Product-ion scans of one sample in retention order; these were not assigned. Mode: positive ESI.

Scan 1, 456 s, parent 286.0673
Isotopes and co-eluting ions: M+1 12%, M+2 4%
[
56.0514 <6.4>
60.0806 <12.8>
70.0656 <12.8>
71.0738 <6.4>
84.0496 <6.4>
86.0977 <100.0>
104.1139 <19.2>
105.0394 <6.4>
124.9941 <6.4>
146.9844 <12.8>
152.0381 <12.8>
166.0542 <6.4>
166.9427 <12.8>
171.0754 <6.4>
176.0484 <6.4>
181.1342 <6.4>
184.0778 <25.6>
184.9750 <25.6>
188.0189 <6.4>
194.0539 <19.2>
196.9385 <5.5>
197.1654 <6.4>
202.1956 <6.4>
206.0507 <12.8>
209.0106 <97.6>
227.0227 <12.8>
245.3101 <6.4>
268.1006 <12.8>
]

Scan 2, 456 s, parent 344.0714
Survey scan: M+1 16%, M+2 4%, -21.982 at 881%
[
58.9078 <3.9>
86.0990 <3.9>
89.0647 <3.9>
97.0314 <3.9>
98.9889 <15.5>
104.1110 <7.7>
124.0406 <11.6>
152.0329 <52.0>
162.9592 <3.9>
169.0302 <3.9>
170.0457 <81.7>
175.0038 <3.9>
184.0797 <7.7>
186.9701 <3.9>
189.8967 <3.9>
197.0194 <7.7>
215.0184 <100.0>
228.1039 <3.9>
240.0514 <7.7>
242.9364 <3.9>
244.0570 <3.9>
246.0436 <3.9>
251.0442 <3.9>
266.0313 <3.9>
276.1053 <3.9>
284.0477 <7.7>
327.0913 <7.7>
344.0713 <24.2>
]

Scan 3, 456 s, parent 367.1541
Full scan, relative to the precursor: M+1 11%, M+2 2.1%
[
86.0990 <3.9>
104.1096 <16.3>
125.0019 <1.8>
184.0797 <100.0>
]

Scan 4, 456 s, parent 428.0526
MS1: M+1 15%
[
86.0977 <3.0>
97.0300 <2.3>
104.1096 <7.6>
125.0035 <3.3>
136.0657 <100.0>
184.0797 <93.7>
244.0482 <1.4>
245.0416 <2.0>
330.0693 <2.2>
348.0818 <12.6>
428.0544 <1.2>
]

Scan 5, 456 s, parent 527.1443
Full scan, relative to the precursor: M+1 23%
[
86.0977 <1.0>
136.0640 <6.3>
146.9861 <9.7>
184.0797 <1.3>
206.0628 <100.0>
]

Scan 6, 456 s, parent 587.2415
[
86.1003 <1.7>
104.1038 <1.7>
135.0740 <1.7>
146.9861 <7.0>
175.0912 <1.7>
180.0916 <100.0>
184.0778 <5.2>
189.9354 <1.7>
206.0587 <75.8>
210.8024 <1.7>
236.1545 <1.7>
304.1990 <1.7>
355.2025 <1.5>
357.2184 <1.5>
358.6781 <1.5>
360.9894 <1.5>
361.2485 <1.5>
364.6595 <1.5>
365.1723 <1.5>
367.2108 <1.5>
413.0367 <1.7>
429.9930 <3.5>
489.1050 <3.5>
491.0495 <1.7>
498.4235 <1.7>
527.3132 <1.7>
551.1019 <3.5>
569.1521 <1.7>
]

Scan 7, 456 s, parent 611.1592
[
86.0990 <2.5>
125.0051 <1.7>
177.0362 <8.6>
180.0972 <2.5>
184.0778 <100.0>
211.0820 <1.7>
231.0488 <3.3>
235.0350 <1.7>
264.0477 <1.7>
275.0275 <1.7>
282.0663 <1.7>
306.0696 <1.7>
318.0753 <1.7>
355.0860 <2.5>
356.0877 <2.5>
421.1016 <6.8>
475.1175 <3.3>
550.1555 <3.3>
551.0887 <1.7>
]

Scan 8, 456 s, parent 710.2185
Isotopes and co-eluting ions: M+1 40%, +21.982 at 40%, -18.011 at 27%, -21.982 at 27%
[
86.1042 <1.9>
104.1096 <9.7>
139.8589 <1.9>
177.0362 <3.9>
184.0759 <11.0>
206.0608 <9.7>
220.0886 <1.9>
231.0574 <1.9>
267.7073 <1.9>
283.1010 <1.9>
306.0844 <3.9>
314.9325 <1.9>
318.0703 <1.9>
330.0616 <1.9>
358.0396 <1.9>
367.1516 <1.9>
389.1408 <100.0>
401.2404 <3.9>
401.9078 <1.9>
413.0966 <1.9>
419.0075 <1.9>
421.0987 <5.8>
450.0291 <1.9>
475.0930 <1.9>
526.1391 <1.9>
527.1228 <1.9>
550.1423 <3.9>
710.2086 <5.8>
]

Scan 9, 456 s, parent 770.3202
[
49.0039 <5.0>
72.0821 <5.0>
86.0964 <9.9>
113.8563 <5.0>
164.1040 <5.0>
172.1690 <5.0>
175.0410 <5.0>
184.0797 <100.0>
200.1266 <5.0>
206.0587 <9.9>
222.7864 <5.0>
349.2207 <5.0>
363.1743 <9.9>
367.1516 <14.9>
389.1380 <38.5>
397.9843 <5.0>
448.9892 <5.0>
449.0964 <14.9>
510.1350 <5.0>
544.2872 <4.3>
551.0887 <4.3>
551.8246 <4.3>
634.4181 <5.0>
657.4661 <5.0>
672.1305 <9.9>
710.2049 <5.0>
734.1408 <9.9>
752.0891 <5.0>
]

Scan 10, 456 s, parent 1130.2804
[
184.0797 <40.0>
367.1516 <100.0>
624.3943 <20.0>
745.1561 <17.1>
751.8848 <20.0>
752.3781 <17.1>
754.8550 <17.1>
765.6740 <17.1>
770.1956 <20.0>
770.3047 <40.0>
770.9524 <17.1>
772.6703 <17.1>
776.3663 <17.1>
778.4824 <17.1>
779.0785 <17.1>
779.9064 <17.1>
782.3456 <17.1>
783.1830 <17.1>
798.6485 <17.1>
800.9418 <17.1>
801.9324 <17.1>
809.1041 <20.0>
809.9678 <17.1>
810.5479 <17.1>
811.2802 <17.1>
816.0788 <17.1>
874.2708 <20.0>
1032.6620 <20.0>
]

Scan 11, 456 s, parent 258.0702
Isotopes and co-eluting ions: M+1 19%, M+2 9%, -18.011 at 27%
[
45.0288 <3.2>
47.0532 <3.2>
56.0504 <9.7>
60.0828 <9.7>
71.0798 <3.2>
83.0515 <3.2>
84.0471 <6.5>
86.0977 <16.1>
98.9834 <9.7>
104.1096 <100.0>
108.9130 <3.2>
111.0249 <3.2>
125.0051 <60.4>
125.1513 <3.2>
148.0308 <3.2>
166.0705 <9.7>
170.1961 <2.8>
171.1931 <2.8>
172.8557 <2.8>
173.1145 <2.8>
173.8179 <2.8>
174.1664 <2.8>
176.0484 <2.8>
176.8287 <2.8>
177.0044 <2.8>
177.9293 <2.8>
184.0778 <9.7>
240.1146 <3.2>
]

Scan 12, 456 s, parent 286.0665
[
55.0334 <6.6>
55.9074 <5.7>
56.0514 <5.7>
60.0807 <13.2>
67.0381 <6.6>
71.0762 <6.6>
84.0471 <6.6>
86.1003 <48.6>
96.9124 <6.6>
104.1110 <33.0>
125.0067 <13.2>
130.0501 <6.6>
138.0284 <6.6>
139.0093 <13.2>
146.9862 <13.2>
152.0312 <6.6>
166.0687 <6.6>
166.9391 <6.6>
176.0428 <19.8>
184.0854 <13.2>
184.9732 <19.8>
194.0579 <19.8>
209.0086 <100.0>
212.0612 <6.6>
221.8226 <6.6>
227.0100 <13.2>
241.0716 <6.6>
268.0892 <26.4>
]

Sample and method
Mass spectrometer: ABI Sciex 6600 TripleTOF
Run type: pooled QC
This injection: sample source: MCF-7 cell; material: Breast cancer cells; treatment: quality control; chromatography: Reversed phase; ACQUITY UPLC BEH Amide (100 x 2.1mm,1.7um)
Data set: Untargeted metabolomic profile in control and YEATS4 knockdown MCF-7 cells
